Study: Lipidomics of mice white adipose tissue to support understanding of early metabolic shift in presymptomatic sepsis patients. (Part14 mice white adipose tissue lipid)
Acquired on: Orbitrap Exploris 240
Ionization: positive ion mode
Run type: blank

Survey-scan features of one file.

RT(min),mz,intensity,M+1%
14.67,1469.424,5.9e5,-
14.67,359.029,5.4e5,-
14.67,223.064,5.1e5,-
14.67,355.070,5.1e5,35
14.67,1444.706,4.9e5,239
14.67,703.214,4.0e5,-
14.67,1446.095,3.9e5,-
14.67,268.978,3.7e5,-
14.67,203.081,3.7e5,-
14.67,748.547,2.7e5,-
14.67,630.194,2.6e5,-
14.67,848.516,2.5e5,-
14.67,220.935,2.4e5,-
14.67,572.437,2.3e5,-
14.67,360.859,2.2e5,-
14.67,710.394,2.2e5,-
14.67,361.225,2.1e5,-
14.67,658.511,2.1e5,-
14.67,788.479,2.1e5,-
14.67,361.108,2.0e5,-
14.67,360.608,2.0e5,-
14.67,818.279,1.9e5,-
14.67,1370.277,1.9e5,-
14.67,285.010,1.9e5,-
14.67,832.240,1.9e5,-
14.67,685.204,1.8e5,-
14.67,778.586,1.8e5,-
14.67,360.843,1.8e5,-
14.67,682.179,1.8e5,-
14.67,745.261,1.8e5,-
14.67,1482.241,1.7e5,-
14.67,373.099,1.7e5,-
14.67,686.440,1.6e5,-
14.67,360.593,1.6e5,-
14.67,598.453,1.6e5,-
14.67,361.607,1.6e5,-
14.67,543.340,1.6e5,-
14.67,220.039,1.4e5,-
14.67,282.905,1.4e5,-
14.67,656.401,1.3e5,-
14.67,227.450,1.3e5,-
14.68,1446.637,9.3e5,-
14.68,1407.364,5.1e5,-
14.68,526.432,4.5e5,30
14.68,1387.287,4.1e5,-
14.68,278.893,2.4e5,-
14.68,731.537,2.3e5,-
14.68,274.274,2.2e5,-
14.68,720.537,2.2e5,98
14.68,514.395,2.1e5,-
14.68,798.263,2.1e5,-
14.68,1380.422,1.7e5,-
14.68,832.507,1.7e5,-
14.68,744.453,1.7e5,-
14.68,519.139,1.7e5,-
14.68,284.331,1.6e5,-
14.68,447.118,1.6e5,-
14.68,648.463,1.6e5,-
14.68,875.652,1.6e5,-
14.68,565.354,1.5e5,58
14.68,483.408,1.5e5,-
14.68,1341.279,1.5e5,-
14.68,216.923,1.5e5,-
14.68,784.666,1.4e5,-
14.69,1416.278,1.5e6,108
14.69,1415.375,6.3e5,-
14.69,750.558,2.4e5,-
14.69,810.602,2.4e5,-
14.69,759.567,2.3e5,-
14.69,1478.341,1.9e5,-
14.69,212.143,1.3e5,-
14.70,1251.333,1.6e5,102
14.70,487.393,1.4e5,-
14.73,996.310,6.0e5,81
14.73,647.459,2.1e5,-
14.74,966.263,1.1e6,94
14.74,1413.375,6.3e5,124
14.74,1200.410,5.9e5,97
14.74,1173.377,2.8e5,82
14.74,1186.381,2.5e5,102
14.74,1172.375,2.4e5,-
14.74,1417.372,2.0e5,-
14.74,759.227,1.8e5,-
14.74,1000.298,1.6e5,-
14.74,638.655,1.4e5,-
14.74,1400.348,1.3e5,-
14.75,1064.427,2.9e5,103
14.76,684.650,1.7e6,47
14.76,607.566,1.7e6,40
14.76,670.634,1.3e6,45
14.76,341.305,1.1e6,23
14.76,1472.337,7.5e5,126
14.76,625.577,7.2e5,42
14.76,715.546,6.9e5,57
14.76,698.665,5.9e5,45
14.76,846.293,5.8e5,-
14.76,847.293,5.8e5,74
14.76,1288.103,5.3e5,78
14.76,1374.380,3.9e5,-
14.76,732.540,3.4e5,52
14.76,709.528,3.4e5,-
14.76,705.518,3.3e5,52
14.76,777.517,2.0e5,58
14.76,1267.173,1.9e5,-
14.76,845.503,1.6e5,-
14.76,1044.243,1.5e5,-
14.77,1309.386,4.0e5,106
14.77,1427.445,2.8e5,67
14.77,1424.446,2.2e5,-
14.77,1025.308,1.8e5,85
14.77,812.696,1.4e5,-
14.77,483.409,1.3e5,-
14.78,1308.383,2.9e5,-
14.80,778.915,1.3e5,-
14.81,1234.324,1.7e5,-
14.82,1297.284,2.6e5,-
14.82,1235.323,2.5e5,74
14.82,908.791,2.3e5,79
14.82,1273.256,2.2e5,-
14.82,913.747,1.6e5,-
14.82,897.667,1.6e5,-
14.82,619.527,1.3e5,-
14.83,1369.184,1.9e6,111
14.83,1304.426,1.4e6,107
14.83,1368.184,1.3e6,-
14.83,1424.246,8.4e5,117
14.83,1250.235,7.3e5,84
14.83,1303.419,5.8e5,-
14.83,1159.183,5.5e5,107
14.83,1249.236,5.3e5,-
14.83,1263.199,4.5e5,111
14.83,1263.547,3.6e5,104
14.83,1186.306,3.4e5,-
14.83,1308.304,3.3e5,-
14.83,1177.213,2.1e5,95
14.83,660.489,1.8e5,-
14.83,1176.211,1.7e5,-
14.83,499.314,1.6e5,-
14.83,805.493,1.6e5,-
14.83,556.174,1.6e5,-
14.83,774.567,1.5e5,-
14.83,609.381,1.4e5,-
14.83,1203.230,1.3e5,-
14.83,835.222,1.3e5,-
14.83,682.180,1.3e5,-
14.84,1326.322,1.9e6,53
14.84,1290.419,1.8e6,124
14.84,1263.587,6.1e5,106
14.84,1429.347,4.5e5,111
14.84,299.062,4.1e5,24
14.84,359.028,4.0e5,-
14.84,355.070,3.3e5,-
14.84,1428.351,3.1e5,-
14.84,1289.406,3.0e5,-
14.84,996.309,3.0e5,-
14.84,1486.258,2.4e5,104
14.84,1459.321,2.2e5,-
14.84,709.516,2.1e5,-
14.84,1185.309,2.0e5,-
14.84,225.043,1.9e5,-
14.84,802.389,1.9e5,-
14.84,753.061,1.6e5,-
14.84,644.495,1.6e5,-
14.84,832.505,1.6e5,-
14.84,798.262,1.5e5,-
14.84,643.152,1.4e5,-
14.84,724.535,1.4e5,-
14.84,309.227,1.3e5,-
14.86,997.310,3.5e5,81
14.86,556.442,2.6e5,-
14.86,268.978,2.1e5,-
14.86,751.557,2.0e5,-
14.86,1353.249,1.8e5,117
14.86,285.010,1.7e5,-
14.86,429.089,1.7e5,-
14.86,1455.439,1.6e5,105
14.86,840.126,1.5e5,-
14.86,745.548,1.4e5,-
14.87,1205.349,3.7e5,-
14.87,918.755,2.1e5,62
14.87,519.139,1.4e5,-
14.88,1278.333,1.9e6,120
14.88,1334.395,7.4e5,121
14.88,1036.342,6.0e5,101
14.88,916.755,2.1e5,162
14.88,1482.382,1.6e5,139
14.89,1415.373,5.2e5,61
14.89,684.614,4.2e5,42
14.89,878.816,1.7e5,-
14.90,1132.295,1.8e5,-
14.91,1159.365,2.8e5,104
14.91,918.300,2.8e5,81
14.91,1158.364,2.3e5,-
14.92,800.716,5.7e5,65
14.92,1420.168,1.5e5,-
14.93,744.654,1.9e6,52
14.93,732.617,1.2e6,49
14.93,738.550,1.2e6,39
14.93,786.701,5.4e5,45
14.93,788.677,4.9e5,54
